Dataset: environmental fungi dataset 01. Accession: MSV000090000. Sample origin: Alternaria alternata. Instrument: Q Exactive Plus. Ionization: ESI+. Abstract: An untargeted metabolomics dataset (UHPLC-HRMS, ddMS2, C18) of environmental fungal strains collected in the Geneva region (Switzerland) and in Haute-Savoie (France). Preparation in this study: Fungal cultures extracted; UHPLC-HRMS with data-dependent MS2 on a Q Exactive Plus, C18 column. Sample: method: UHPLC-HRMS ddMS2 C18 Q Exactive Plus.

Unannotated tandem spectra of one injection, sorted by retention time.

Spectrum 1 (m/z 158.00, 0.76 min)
78.9977 (14); 97.0081 (47); 98.9760 (2); 102.0919 (2); 106.9924 (29); 116.9860 (4); 125.0027 (100); 129.9792 (2); 134.9966 (4); 139.0182 (4); 158.0028 (3).

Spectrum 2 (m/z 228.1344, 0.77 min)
69.0706 (6); 70.0659 (9); 72.0814 (4); 84.0813 (7); 85.0403 (17); 86.0969 (10); 96.0814 (6); 113.0348 (4); 113.1077 (19); 141.1022 (41); 169.0972 (17); 210.0959 (3); 211.1077 (100); 228.1359 (3).

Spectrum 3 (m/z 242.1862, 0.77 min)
69.0706 (5); 70.0659 (6); 84.0814 (23); 85.0403 (11); 86.0970 (20); 96.0814 (5); 112.0759 (8); 113.1076 (11); 129.1024 (7); 141.1023 (15); 152.1434 (6); 197.1649 (12); 225.1597 (92); 242.1862 (100).

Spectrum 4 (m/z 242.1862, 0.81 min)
69.0706 (4); 84.0814 (22); 85.0403 (9); 86.0970 (14); 112.0760 (7); 113.0348 (4); 113.1076 (13); 129.1024 (4); 141.1022 (15); 152.1432 (6); 169.0969 (3); 197.1648 (12); 225.1596 (86); 242.1861 (100).

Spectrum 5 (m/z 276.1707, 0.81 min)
70.0659 (8); 84.0814 (26); 86.0970 (6); 91.0548 (38); 112.0758 (6); 113.0350 (4); 120.0810 (28); 129.1023 (9); 130.0654 (6); 175.0864 (13); 186.1278 (4); 231.1496 (11); 259.1441 (80); 276.1707 (100).

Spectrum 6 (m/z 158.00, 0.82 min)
78.9977 (13); 97.0081 (45); 98.9757 (2); 102.0918 (3); 106.9924 (28); 111.9684 (3); 112.0762 (3); 116.9861 (3); 125.0027 (100); 134.9964 (3); 139.0182 (5).

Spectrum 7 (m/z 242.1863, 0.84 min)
69.0707 (4); 84.0814 (24); 85.0403 (10); 86.0971 (16); 112.0760 (7); 113.0348 (4); 113.1077 (14); 129.1025 (5); 141.1023 (18); 152.1434 (6); 169.0973 (4); 197.1649 (11); 225.1598 (95); 242.1862 (100).

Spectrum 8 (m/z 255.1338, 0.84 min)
82.0658 (6); 84.0814 (17); 94.0657 (10); 96.0815 (3); 120.0811 (6); 133.0889 (4); 134.0964 (3); 148.1121 (65); 158.0965 (10); 163.1230 (3); 175.1231 (100); 176.1073 (7); 219.1128 (8); 237.1234 (14).

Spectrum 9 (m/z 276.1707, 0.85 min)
70.0658 (3); 84.0814 (23); 86.0968 (3); 91.0548 (36); 112.0760 (6); 120.0810 (26); 129.1024 (6); 130.0653 (4); 175.0867 (11); 186.1275 (4); 203.0818 (3); 231.1492 (10); 259.1442 (82); 276.1707 (100).

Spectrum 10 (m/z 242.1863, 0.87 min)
70.0659 (3); 84.0814 (24); 85.0403 (10); 86.0971 (16); 112.0760 (9); 113.0351 (5); 113.1076 (15); 129.1026 (5); 141.1024 (16); 152.1436 (6); 169.0971 (4); 197.1650 (11); 225.1598 (95); 242.1862 (100).

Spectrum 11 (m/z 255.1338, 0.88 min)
82.0658 (6); 84.0815 (18); 94.0657 (9); 96.0813 (3); 120.0810 (6); 133.0883 (3); 146.0963 (3); 148.1121 (67); 158.0965 (11); 163.1229 (3); 175.1231 (100); 176.1071 (7); 219.1130 (8); 237.1233 (14).

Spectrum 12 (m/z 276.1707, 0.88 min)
70.0658 (6); 84.0814 (23); 91.0548 (38); 112.0761 (5); 113.0349 (4); 120.0811 (30); 129.1026 (6); 130.0654 (5); 175.0867 (9); 186.1284 (4); 203.0818 (4); 231.1491 (9); 259.1443 (77); 276.1708 (100).

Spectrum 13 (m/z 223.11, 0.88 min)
73.0475 (22); 91.0580 (18); 120.0811 (44); 149.0235 (2); 166.0863 (32); 169.0351 (2); 177.1020 (14); 191.0013 (3); 192.9803 (5); 207.0321 (22); 209.0117 (100); 214.9860 (2).

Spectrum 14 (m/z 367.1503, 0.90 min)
118.0652 (19); 130.0651 (19); 132.0809 (13); 144.0811 (22); 146.0600 (34); 156.0809 (22); 168.0807 (12); 188.0704 (30); 229.0973 (52); 276.1230 (12); 331.1286 (14); 332.1134 (25); 349.1396 (100); 367.1487 (46).

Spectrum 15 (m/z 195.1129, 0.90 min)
55.9352 (1); 70.0659 (44); 84.0814 (1); 89.0602 (1); 98.0605 (23); 136.0473 (2); 139.0184 (2); 195.1128 (100).

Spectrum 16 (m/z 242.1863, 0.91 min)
69.0706 (4); 70.0659 (7); 84.0815 (19); 85.0403 (8); 86.0971 (21); 110.0715 (3); 112.0759 (8); 113.1077 (11); 129.1022 (5); 141.1024 (14); 152.1437 (5); 197.1649 (10); 225.1599 (92); 242.1863 (100).

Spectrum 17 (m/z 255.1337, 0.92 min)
70.0658 (4); 82.0657 (6); 84.0815 (20); 94.0655 (9); 96.0817 (3); 120.0811 (7); 148.1122 (63); 158.0965 (12); 163.1234 (2); 175.1231 (100); 176.1070 (5); 213.9230 (5); 219.1130 (7); 237.1229 (12).

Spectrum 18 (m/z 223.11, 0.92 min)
73.0475 (22); 91.0580 (16); 120.0811 (42); 149.0235 (2); 166.0865 (28); 169.0350 (2); 177.1020 (12); 191.0022 (6); 192.9806 (5); 207.0319 (20); 209.0116 (100).

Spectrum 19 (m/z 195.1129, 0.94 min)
65.9701 (1); 70.0659 (48); 98.0605 (23); 136.0475 (1); 139.0184 (1); 195.1127 (100).

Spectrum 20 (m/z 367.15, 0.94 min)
65.9126 (18); 118.0656 (23); 130.0652 (22); 132.0806 (14); 144.0808 (27); 146.0601 (47); 156.0808 (20); 168.0808 (14); 188.0708 (33); 229.0972 (64); 331.1292 (20); 332.1136 (32); 349.1396 (100); 367.1484 (47).

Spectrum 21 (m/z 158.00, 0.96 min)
78.9977 (14); 97.0081 (52); 98.9757 (3); 102.0920 (2); 106.9924 (28); 111.9684 (2); 116.9864 (3); 125.0028 (100); 130.0653 (4); 134.9967 (2); 139.0184 (4).

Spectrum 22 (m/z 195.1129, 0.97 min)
65.9707 (3); 70.0659 (48); 98.0605 (25); 129.9854 (2); 135.0439 (2); 136.0475 (3); 139.0183 (3); 195.1125 (100).

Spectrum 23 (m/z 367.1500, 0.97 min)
118.0654 (14); 130.0649 (26); 144.0809 (22); 146.0602 (44); 156.0809 (27); 168.0810 (11); 188.0706 (38); 229.0970 (67); 258.1116 (11); 276.1234 (16); 331.1304 (20); 332.1116 (31); 349.1395 (100); 367.1481 (41).

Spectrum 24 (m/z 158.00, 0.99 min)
78.9977 (14); 97.0081 (48); 98.9759 (3); 102.0918 (2); 106.9924 (27); 111.9689 (2); 116.9861 (4); 125.0027 (100); 130.0656 (3); 134.9964 (3); 139.0182 (4); 158.0031 (3).

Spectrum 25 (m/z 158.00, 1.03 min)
78.9977 (16); 97.0081 (50); 98.9756 (3); 102.0918 (2); 106.9924 (28); 111.9689 (3); 116.9862 (3); 125.0028 (100); 130.0652 (2); 134.9966 (3); 139.0183 (4); 158.0027 (3).

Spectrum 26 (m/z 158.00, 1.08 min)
78.9978 (15); 97.0081 (51); 98.9761 (3); 102.0918 (2); 106.9924 (27); 111.9690 (3); 116.9863 (4); 125.0028 (100); 134.9965 (4); 139.0183 (3); 158.0031 (2).

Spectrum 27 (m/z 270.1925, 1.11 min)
60.0565 (2); 70.0659 (7); 84.0813 (1); 86.0971 (7); 98.0605 (18); 113.1076 (1); 138.1280 (4); 141.1021 (3); 166.1226 (4); 183.1492 (16); 211.1441 (36); 242.1975 (2); 253.1657 (7); 270.1924 (100).

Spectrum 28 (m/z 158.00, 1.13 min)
78.9977 (16); 97.0081 (52); 98.9759 (4); 102.0916 (3); 106.9924 (30); 111.9687 (3); 116.9862 (4); 125.0027 (100); 134.9964 (3); 139.0186 (4).

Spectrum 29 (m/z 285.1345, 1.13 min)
70.0657 (3); 72.0816 (4); 81.0454 (3); 82.0532 (8); 83.0611 (8); 93.0451 (3); 110.0717 (52); 120.0811 (16); 166.0614 (7); 212.1185 (12); 257.1396 (9); 268.1081 (3); 268.9783 (3); 285.1346 (100).

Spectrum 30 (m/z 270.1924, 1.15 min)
70.0658 (12); 85.0399 (2); 86.0970 (6); 98.0605 (16); 113.1077 (3); 138.1278 (4); 141.1026 (4); 157.1085 (4); 166.1225 (4); 183.1493 (18); 211.1441 (36); 242.1966 (6); 253.1666 (8); 270.1924 (100).

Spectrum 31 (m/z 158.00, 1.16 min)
78.9977 (15); 97.0081 (50); 98.9759 (3); 102.0919 (2); 106.9924 (27); 111.9690 (2); 116.9862 (4); 125.0027 (100); 134.9966 (3); 139.0183 (5); 148.0184 (2); 158.0027 (2).

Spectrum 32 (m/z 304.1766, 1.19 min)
60.0563 (3); 70.0658 (6); 84.0812 (2); 91.0547 (11); 98.0605 (19); 120.0810 (10); 130.0654 (3); 172.1115 (4); 200.1068 (9); 217.1338 (11); 244.1444 (3); 245.1284 (44); 287.1506 (9); 304.1768 (100).

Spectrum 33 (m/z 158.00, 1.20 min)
78.9977 (15); 97.0081 (53); 98.9760 (2); 102.0920 (2); 106.9924 (29); 111.9689 (3); 116.9862 (3); 125.0028 (100); 134.9969 (2); 139.0182 (5); 158.0030 (2).

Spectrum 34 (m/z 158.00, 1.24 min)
78.9977 (13); 97.0081 (47); 98.9757 (3); 102.0917 (3); 106.9924 (25); 111.9687 (3); 116.9859 (3); 125.0028 (100); 134.9965 (2); 139.0183 (4); 148.0186 (2); 158.0027 (3).

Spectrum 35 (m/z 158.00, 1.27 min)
78.9977 (15); 97.0081 (44); 98.9760 (2); 106.9924 (28); 111.9689 (3); 116.9861 (3); 125.0027 (100); 134.9965 (3); 139.0181 (3).

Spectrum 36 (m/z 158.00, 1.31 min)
78.9977 (15); 97.0081 (50); 98.9759 (3); 102.0922 (2); 106.9923 (26); 111.9687 (2); 116.9862 (3); 125.0027 (100); 134.9964 (3); 139.0182 (5); 148.0185 (2); 158.0029 (2).

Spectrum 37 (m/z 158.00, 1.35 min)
78.9977 (16); 97.0081 (50); 98.9759 (2); 106.9924 (28); 111.9685 (2); 116.9860 (2); 125.0027 (100); 139.0182 (5); 148.0185 (2); 158.0029 (3).

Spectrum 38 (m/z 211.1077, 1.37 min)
57.0707 (2); 69.0705 (9); 70.0658 (3); 73.0405 (4); 84.0813 (4); 85.0402 (35); 86.0970 (7); 96.0812 (11); 113.0348 (15); 113.1075 (22); 124.0760 (3); 141.1022 (100); 169.0971 (17); 211.1079 (47).

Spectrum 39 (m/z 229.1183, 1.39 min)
69.0706 (8); 70.0659 (18); 73.0402 (4); 85.0403 (21); 86.0970 (43); 96.0812 (6); 113.0349 (9); 113.1076 (14); 116.0709 (54); 141.1022 (56); 169.0971 (15); 201.1231 (4); 211.1077 (100); 229.1189 (8).

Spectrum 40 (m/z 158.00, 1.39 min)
78.9976 (15); 97.0081 (48); 98.9758 (2); 102.0919 (2); 106.9923 (29); 116.9862 (2); 125.0027 (100); 139.0181 (4); 158.0029 (3).

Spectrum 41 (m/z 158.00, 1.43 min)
78.9977 (14); 97.0081 (46); 106.9923 (25); 125.0027 (100); 139.0182 (4).

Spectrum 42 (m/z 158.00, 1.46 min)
78.9977 (14); 97.0081 (50); 102.0916 (2); 106.9923 (28); 125.0027 (100); 139.0182 (4); 148.0186 (2); 158.0028 (2).

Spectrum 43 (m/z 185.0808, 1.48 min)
69.0342 (47); 83.0134 (43); 97.0652 (23); 111.0444 (32); 111.0808 (41); 116.9722 (47); 117.9800 (45); 125.0234 (68); 125.0599 (100); 139.0753 (66); 141.0546 (31); 161.9696 (18); 167.0703 (75); 185.0807 (77).

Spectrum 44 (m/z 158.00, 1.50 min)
78.9976 (15); 97.0080 (49); 106.9923 (28); 125.0026 (100); 139.0181 (3); 148.0182 (2); 158.0026 (3).

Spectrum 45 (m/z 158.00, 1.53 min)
78.9976 (16); 97.0080 (47); 106.9923 (26); 125.0026 (100); 139.0181 (4); 158.0026 (2).

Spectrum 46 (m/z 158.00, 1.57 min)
78.9976 (14); 97.0080 (50); 106.9922 (26); 125.0026 (100); 139.0179 (5); 158.0025 (3).

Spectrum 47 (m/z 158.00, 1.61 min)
78.9977 (16); 97.0081 (51); 106.9923 (27); 125.0027 (100); 139.0181 (4); 158.0030 (3).

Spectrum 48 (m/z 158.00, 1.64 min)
78.9976 (15); 97.0080 (50); 106.9923 (29); 111.0235 (2); 125.0026 (100); 139.0181 (4); 148.0184 (2).

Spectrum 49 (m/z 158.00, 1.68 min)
78.9976 (15); 97.0080 (50); 106.9923 (28); 125.0026 (100); 139.0181 (5); 148.0184 (2); 158.0027 (2).

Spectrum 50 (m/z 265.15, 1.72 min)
55.0550 (8); 70.0658 (3); 72.0815 (100); 86.0969 (3); 120.0809 (11); 166.0861 (14).

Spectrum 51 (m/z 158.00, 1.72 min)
78.9977 (15); 97.0080 (51); 102.0915 (2); 106.9923 (27); 125.0027 (100); 139.0180 (4); 158.0029 (2).

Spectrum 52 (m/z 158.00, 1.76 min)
78.9976 (14); 97.0080 (49); 106.9923 (28); 125.0026 (100); 139.0182 (5); 148.0186 (2); 158.0024 (3).

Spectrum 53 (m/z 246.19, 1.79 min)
69.0706 (9); 70.0658 (5); 70.0738 (5); 72.0814 (3); 85.0287 (3); 86.0970 (100); 87.1003 (64); 132.1020 (2); 246.1898 (11).

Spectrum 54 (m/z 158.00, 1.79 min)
78.9976 (15); 97.0081 (48); 106.9923 (28); 125.0027 (100); 139.0183 (4); 148.0187 (2); 158.0028 (3).

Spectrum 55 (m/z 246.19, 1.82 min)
69.0707 (9); 70.0658 (7); 70.0739 (2); 72.0815 (3); 84.0811 (4); 85.0289 (4); 86.0970 (100); 87.1003 (65); 120.0807 (3); 246.1900 (12).

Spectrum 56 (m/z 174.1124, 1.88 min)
86.0970 (100); 128.1071 (25); 132.1020 (29); 146.0600 (2).

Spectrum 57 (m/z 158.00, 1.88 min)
78.9976 (14); 97.0080 (47); 106.9923 (28); 125.0027 (100); 139.0182 (4); 148.0183 (3); 158.0027 (2).

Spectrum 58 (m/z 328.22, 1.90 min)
70.0658 (100); 72.0815 (17); 84.0813 (5); 86.0970 (18); 118.0438 (5); 169.1331 (7); 183.1490 (4); 197.1280 (10); 215.1390 (16); 221.0527 (7); 229.1546 (54); 241.0855 (5); 320.0849 (8); 328.2229 (43).

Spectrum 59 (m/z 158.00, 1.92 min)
78.9976 (15); 97.0080 (49); 106.9923 (28); 125.0026 (100); 139.0181 (5); 148.0186 (2); 158.0024 (3).

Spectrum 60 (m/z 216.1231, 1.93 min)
83.0861 (7); 84.0813 (8); 86.0970 (8); 96.0448 (6); 110.0603 (8); 114.0552 (11); 126.0914 (5); 126.1278 (10); 152.1069 (18); 154.1225 (9); 156.0654 (6); 170.1174 (100); 198.1124 (22); 216.1229 (77).

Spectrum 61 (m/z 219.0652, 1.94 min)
81.0342 (4); 105.0704 (1); 121.0287 (19); 133.0651 (2); 136.0616 (2); 139.0392 (3); 144.0446 (1); 149.0235 (2); 160.0757 (2); 161.0598 (7); 176.0470 (2); 189.0547 (32); 202.0863 (2); 219.0653 (100).

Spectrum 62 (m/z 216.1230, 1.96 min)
83.0861 (5); 84.0814 (7); 86.0971 (7); 96.0450 (6); 110.0604 (7); 114.0553 (9); 124.1123 (4); 126.1279 (9); 152.1070 (17); 154.1228 (9); 156.0658 (6); 170.1176 (100); 198.1126 (21); 216.1232 (79).

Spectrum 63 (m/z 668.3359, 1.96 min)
70.0659 (6); 81.0247 (2); 238.1051 (100); 256.1150 (4); 343.2528 (3); 453.2211 (77); 584.8426 (2).

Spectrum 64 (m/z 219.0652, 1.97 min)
65.0393 (1); 67.0187 (1); 81.0342 (4); 105.0703 (1); 121.0287 (18); 133.0650 (2); 136.0617 (1); 139.0391 (2); 149.0235 (2); 161.0597 (7); 176.0465 (2); 189.0547 (31); 204.0416 (1); 219.0653 (100).

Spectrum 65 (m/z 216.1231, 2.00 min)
83.0862 (5); 84.0814 (8); 86.0970 (8); 96.0449 (6); 110.0603 (6); 114.0552 (10); 124.1123 (4); 126.1280 (10); 152.1070 (18); 154.1227 (9); 156.0656 (5); 170.1176 (100); 198.1126 (23); 216.1231 (79).

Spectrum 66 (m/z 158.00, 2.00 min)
78.9977 (15); 97.0081 (49); 106.9923 (27); 125.0027 (100); 139.0181 (5); 148.0184 (2); 158.0028 (3).

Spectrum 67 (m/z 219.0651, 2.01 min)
53.0395 (1); 65.0395 (1); 81.0342 (4); 105.0703 (1); 121.0287 (17); 133.0647 (2); 136.0618 (2); 139.0391 (3); 149.0235 (2); 161.0597 (6); 176.0469 (1); 189.0546 (30); 204.0413 (1); 219.0652 (100).

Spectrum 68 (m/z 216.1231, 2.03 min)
70.0659 (5); 83.0862 (6); 84.0814 (7); 86.0970 (8); 96.0447 (5); 110.0604 (7); 114.0553 (10); 126.1280 (10); 152.1070 (16); 154.1228 (9); 156.0654 (7); 170.1176 (100); 198.1125 (20); 216.1231 (81).

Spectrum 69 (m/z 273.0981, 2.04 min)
70.0660 (2); 72.0816 (1); 84.0817 (1); 86.0970 (4); 131.0607 (1); 158.0712 (1); 214.0612 (14); 229.0723 (3); 232.0718 (16); 255.0877 (6); 273.0983 (100).

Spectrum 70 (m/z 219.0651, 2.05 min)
65.0393 (1); 67.0186 (1); 81.0341 (3); 105.0703 (1); 121.0287 (18); 133.0646 (2); 136.0616 (1); 139.0390 (3); 149.0235 (2); 161.0597 (6); 176.0469 (1); 189.0546 (31); 204.0421 (1); 219.0652 (100).

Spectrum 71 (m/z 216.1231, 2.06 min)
83.0862 (7); 84.0814 (7); 86.0970 (10); 96.0450 (6); 110.0605 (8); 114.0553 (11); 126.0914 (5); 126.1279 (9); 152.1070 (18); 154.1227 (10); 156.0655 (6); 170.1175 (100); 198.1124 (20); 216.1230 (77).

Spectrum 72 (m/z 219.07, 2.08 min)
81.0341 (12); 105.0704 (3); 111.0445 (3); 121.0286 (53); 133.0647 (4); 136.0618 (4); 139.0390 (9); 149.0234 (7); 157.0753 (5); 161.0597 (23); 175.0858 (8); 176.0467 (5); 189.0546 (100); 204.0415 (3).

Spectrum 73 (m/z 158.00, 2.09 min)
78.9977 (14); 97.0081 (46); 106.9924 (27); 125.0028 (100); 139.0181 (4); 158.0029 (2).

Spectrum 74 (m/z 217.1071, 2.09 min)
55.0551 (19); 65.8918 (4); 83.0498 (41); 89.0239 (4); 89.0603 (17); 101.0602 (17); 111.0444 (73); 113.0602 (5); 127.0757 (7); 129.0547 (14); 155.0703 (90); 173.0809 (100); 199.0968 (12); 217.1072 (98).

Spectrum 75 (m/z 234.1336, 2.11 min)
55.0551 (4); 83.0498 (10); 89.0603 (4); 101.0602 (5); 111.0445 (20); 129.0548 (5); 155.0703 (20); 173.0810 (31); 199.0967 (6); 217.1071 (100).

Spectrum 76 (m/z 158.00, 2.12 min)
78.9977 (14); 97.0081 (49); 106.9924 (28); 125.0027 (100); 139.0183 (4); 148.0183 (2); 158.0031 (3).

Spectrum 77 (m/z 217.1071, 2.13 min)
55.0551 (15); 83.0498 (36); 89.0603 (16); 100.0398 (11); 101.0602 (16); 111.0444 (67); 113.0598 (5); 127.0758 (5); 129.0548 (17); 155.0703 (84); 173.0809 (100); 175.0865 (5); 199.0970 (13); 217.1071 (97).

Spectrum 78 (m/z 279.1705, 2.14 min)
70.0659 (3); 86.0971 (100); 103.0548 (3); 120.0810 (67); 132.1018 (2); 149.0235 (11); 166.0863 (12); 233.1643 (3); 279.1703 (17).

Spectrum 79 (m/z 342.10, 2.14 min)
70.0659 (53); 84.0813 (2); 86.0970 (17); 121.0287 (8); 129.1024 (2); 161.0600 (3); 183.1487 (6); 189.0546 (22); 211.1446 (5); 219.0651 (100); 229.1547 (35).

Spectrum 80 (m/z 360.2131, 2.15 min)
69.0706 (12); 70.0659 (24); 72.0816 (7); 84.0814 (5); 86.0971 (100); 88.0400 (6); 132.1020 (8); 141.1026 (5); 156.1025 (5); 183.1129 (7); 201.1235 (54); 229.1182 (55); 247.1289 (12); 360.2126 (14).

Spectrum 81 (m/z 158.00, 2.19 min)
78.9976 (15); 97.0081 (50); 106.9923 (28); 125.0027 (100); 139.0181 (5); 148.0186 (2); 158.0029 (3).

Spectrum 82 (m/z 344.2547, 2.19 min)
55.0550 (3); 69.0706 (6); 70.0658 (23); 72.0815 (47); 84.0815 (3); 86.0970 (100); 132.1016 (2); 185.1648 (46); 199.1805 (9); 213.1596 (50); 227.1748 (10); 245.1855 (5); 344.2529 (9).

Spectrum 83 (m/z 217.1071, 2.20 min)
55.0551 (17); 70.0660 (4); 83.0498 (37); 89.0603 (16); 101.0602 (15); 111.0444 (64); 113.0601 (6); 127.0754 (7); 129.0547 (19); 155.0702 (89); 171.1210 (4); 173.0809 (100); 199.0969 (12); 217.1071 (97).

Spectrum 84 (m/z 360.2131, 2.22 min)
70.0659 (32); 72.0816 (8); 84.0452 (5); 86.0970 (100); 88.0399 (15); 120.0809 (5); 132.1022 (12); 141.1027 (4); 156.1021 (5); 183.1131 (13); 201.1232 (100); 219.0650 (5); 229.1183 (76); 360.2143 (9).

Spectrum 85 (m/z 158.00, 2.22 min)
78.9977 (15); 97.0080 (48); 106.9923 (27); 125.0026 (100); 139.0181 (5); 148.0183 (3); 158.0028 (3).

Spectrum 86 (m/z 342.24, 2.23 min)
70.0659 (100); 72.0815 (6); 86.0970 (24); 132.1021 (6); 183.1491 (10); 211.1441 (13); 219.0654 (11); 229.1545 (52); 342.2387 (48).

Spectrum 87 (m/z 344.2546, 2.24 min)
55.0550 (4); 69.0706 (6); 70.0658 (10); 72.0815 (45); 86.0970 (100); 132.1019 (2); 185.1648 (60); 213.1596 (70); 219.0647 (3); 231.1701 (8); 344.2540 (11).

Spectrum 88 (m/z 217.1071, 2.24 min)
55.0551 (17); 70.0659 (6); 72.0813 (5); 83.0498 (38); 89.0603 (14); 101.0601 (17); 111.0444 (60); 113.0598 (6); 127.0755 (6); 129.0548 (18); 155.0701 (87); 173.0808 (100); 199.0962 (11); 217.1068 (97).

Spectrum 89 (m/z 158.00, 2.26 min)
78.9977 (13); 97.0081 (48); 106.9923 (26); 125.0027 (100); 139.0182 (4); 148.0184 (2); 158.0029 (3).

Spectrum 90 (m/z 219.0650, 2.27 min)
53.0393 (1); 65.0392 (1); 81.0341 (4); 105.0703 (1); 121.0286 (17); 133.0648 (2); 136.0618 (2); 139.0390 (3); 149.0236 (2); 161.0596 (6); 176.0471 (2); 189.0545 (30); 204.0422 (1); 219.0651 (100).

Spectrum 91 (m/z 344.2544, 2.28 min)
55.0550 (4); 69.0706 (3); 70.0658 (17); 72.0815 (56); 84.0812 (3); 86.0970 (100); 120.0812 (2); 132.1024 (3); 185.1647 (64); 199.1801 (2); 213.1595 (70); 227.1751 (2); 231.1688 (4); 344.2540 (11).
